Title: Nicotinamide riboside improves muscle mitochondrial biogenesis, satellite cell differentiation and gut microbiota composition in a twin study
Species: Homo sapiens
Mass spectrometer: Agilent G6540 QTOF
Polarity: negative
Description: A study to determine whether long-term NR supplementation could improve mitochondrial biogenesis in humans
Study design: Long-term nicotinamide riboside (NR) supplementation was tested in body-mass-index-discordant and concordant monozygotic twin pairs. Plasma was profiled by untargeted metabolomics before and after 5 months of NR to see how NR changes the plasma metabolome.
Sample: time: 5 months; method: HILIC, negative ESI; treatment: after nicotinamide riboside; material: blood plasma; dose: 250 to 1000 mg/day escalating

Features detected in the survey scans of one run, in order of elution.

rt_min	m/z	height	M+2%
3.10	256.986	9.7e2	-
3.10	548.998	9.6e2	-
3.10	516.992	9.6e2	-
3.10	368.989	9.4e2	-
3.10	464.998	9.4e2	-
3.10	230.987	9.3e2	-
3.10	567.005	8.8e2	-
3.10	753.001	8.8e2	-
3.10	614.997	8.5e2	-
3.11	456.992	1.0e3	-
3.11	461.004	1.0e3	-
3.11	608.996	9.1e2	-
3.11	496.997	8.9e2	-
3.11	664.996	8.6e2	-
3.12	418.991	1.2e3	-
3.12	522.995	9.9e2	-
3.12	530.997	9.5e2	-
3.12	682.998	8.5e2	-
3.12	538.993	8.4e2	-
3.13	366.990	1.1e3	-
3.13	420.998	9.5e2	-
3.13	434.996	9.5e2	-
3.13	370.995	9.2e2	-
3.13	725.000	8.8e2	-
3.13	542.988	8.6e2	-
3.14	388.992	8.8e2	-
3.14	508.998	8.6e2	-
3.15	196.947	1.1e3	-
3.16	426.989	9.1e2	-
3.17	1390.377	1.0e3	44
3.18	382.842	1.2e3	-
3.18	1222.458	1.0e3	-
3.18	1136.495	9.2e2	-
3.18	1220.454	8.4e2	-
3.18	1095.511	8.0e2	-
3.19	1138.496	1.2e3	51
3.21	1306.417	8.9e2	71
3.25	264.991	9.6e2	-
3.26	376.998	1.1e3	-
3.26	414.999	9.1e2	-
3.26	401.000	8.4e2	-
3.27	408.996	9.3e2	-
3.27	468.992	9.2e2	-
3.27	384.991	9.2e2	-
3.28	112.896	1.2e3	-
3.28	780.288	1.0e3	-
3.28	356.996	9.7e2	-
3.28	632.421	9.4e2	-
3.28	1000.085	8.9e2	-
3.31	256.767	9.5e2	-
3.37	294.988	1.1e3	-
3.37	354.988	9.6e2	-
3.37	708.351	9.1e2	-
3.37	436.991	9.1e2	-
3.38	513.000	1.2e3	-
3.38	482.560	1.2e3	-
3.38	379.001	1.1e3	-
3.38	370.995	1.1e3	-
3.38	625.002	1.1e3	-
3.38	578.998	1.0e3	-
3.38	462.996	1.0e3	-
3.38	452.998	9.9e2	-
3.38	412.995	9.8e2	-
3.38	672.999	9.6e2	-
3.38	706.353	9.4e2	-
3.38	657.000	9.1e2	-
3.38	558.489	9.1e2	-
3.38	755.004	8.7e2	-
3.38	480.562	8.3e2	-
3.39	218.988	1.3e3	-
3.39	693.004	1.2e3	-
3.39	440.999	1.2e3	-
3.39	348.994	1.2e3	-
3.39	630.424	1.1e3	-
3.39	500.996	1.1e3	-
3.39	260.762	1.1e3	-
3.39	599.000	1.1e3	-
3.39	542.998	1.1e3	-
3.39	581.000	1.1e3	-
3.39	622.999	1.1e3	-
3.39	306.998	1.0e3	-
3.39	661.001	1.0e3	-
3.39	505.003	1.0e3	-
3.39	618.999	9.9e2	-
3.39	438.999	9.5e2	-
3.39	602.995	9.3e2	-
3.39	704.356	9.3e2	-
3.39	654.997	9.1e2	-
3.39	769.006	9.0e2	-
3.39	383.002	8.9e2	-
3.39	735.002	8.8e2	-
3.39	270.985	8.8e2	-
3.39	777.004	8.7e2	-
3.39	659.004	8.7e2	-
3.39	791.008	8.5e2	-
3.39	352.992	8.1e2	-
3.40	334.694	1.2e3	-
3.40	534.996	1.2e3	-
3.40	1006.074	1.2e3	-
3.40	302.991	1.2e3	-
3.40	416.999	1.2e3	-
3.40	552.998	1.1e3	-
3.40	399.000	1.1e3	-
3.40	518.999	1.1e3	-
3.40	467.001	1.1e3	-
3.40	250.992	1.1e3	-
3.40	344.993	1.1e3	-
3.40	471.001	1.1e3	-
3.40	675.003	1.1e3	-
3.40	595.004	1.0e3	-
3.40	567.001	1.0e3	-
3.40	629.000	1.0e3	-
3.40	1008.068	9.8e2	-
3.40	423.000	9.7e2	-
3.40	757.000	9.7e2	-
3.40	781.010	9.6e2	-
3.40	779.006	9.2e2	-
3.40	591.001	9.1e2	-
3.40	492.993	9.1e2	-
3.40	478.992	9.0e2	-
3.40	677.002	9.0e2	-
3.40	561.003	8.9e2	-
3.40	415.001	8.9e2	-
3.40	730.999	8.9e2	-
3.40	695.001	8.6e2	-
3.40	780.285	8.3e2	-
3.41	620.994	1.3e3	-
3.41	631.004	1.3e3	-
3.41	400.998	1.2e3	-
3.41	284.998	1.2e3	-
3.41	426.990	1.2e3	-
3.41	510.999	1.1e3	-
3.41	484.996	1.1e3	-
3.41	554.999	1.1e3	-
3.41	697.002	1.0e3	-
3.41	388.996	1.0e3	-
3.41	644.999	1.0e3	-
3.41	587.004	9.7e2	-
3.41	635.000	9.7e2	-
3.41	432.993	9.4e2	-
3.41	729.000	9.4e2	-
3.41	556.491	9.2e2	-
3.41	593.001	9.0e2	-
3.41	585.000	8.8e2	-
3.41	736.997	8.8e2	-
3.41	749.002	8.7e2	-
3.41	704.999	8.5e2	-
3.41	616.996	8.3e2	-
3.42	540.998	1.2e3	-
3.42	406.997	1.2e3	-
3.42	258.765	1.2e3	-
3.42	434.997	1.1e3	-
3.42	640.999	1.1e3	-
3.42	160.842	1.1e3	-
3.42	574.998	1.0e3	-
3.42	242.988	9.9e2	-
3.42	538.993	9.8e2	-
3.42	476.996	9.8e2	-
3.42	713.001	9.6e2	-
3.42	484.557	8.5e2	-
3.42	761.005	8.5e2	-
3.43	739.015	1.2e3	-
3.43	498.999	1.2e3	-
3.43	597.002	1.2e3	-
3.43	460.997	1.2e3	-
3.43	508.995	1.1e3	-
3.43	274.994	1.0e3	-
3.43	652.999	9.9e2	-
3.43	559.002	9.3e2	-
3.43	621.002	9.3e2	-
3.43	789.005	9.2e2	-
3.43	691.004	9.2e2	-
3.43	751.007	9.1e2	-
3.43	330.992	8.7e2	-
3.43	444.999	8.5e2	-
3.43	683.001	8.4e2	-
3.43	819.002	8.3e2	-
3.43	341.001	8.3e2	-
3.43	759.003	8.3e2	-
3.44	466.997	1.3e3	-
3.44	605.000	1.2e3	-
3.44	300.993	1.2e3	-
3.44	482.995	1.2e3	-
3.44	480.997	1.1e3	-
3.44	687.002	1.1e3	-
3.44	544.993	1.1e3	-
3.44	612.999	1.0e3	-
3.44	608.999	1.0e3	-
3.44	330.700	9.4e2	-
3.44	569.005	9.2e2	-
3.44	701.003	9.1e2	-
3.44	252.992	8.8e2	-
3.44	668.999	8.4e2	-
3.44	286.978	8.3e2	-
3.44	859.009	8.0e2	-
3.45	448.999	1.2e3	-
3.45	446.997	1.1e3	-
3.45	538.997	1.1e3	-
3.45	394.990	1.0e3	-
3.45	296.997	1.0e3	-
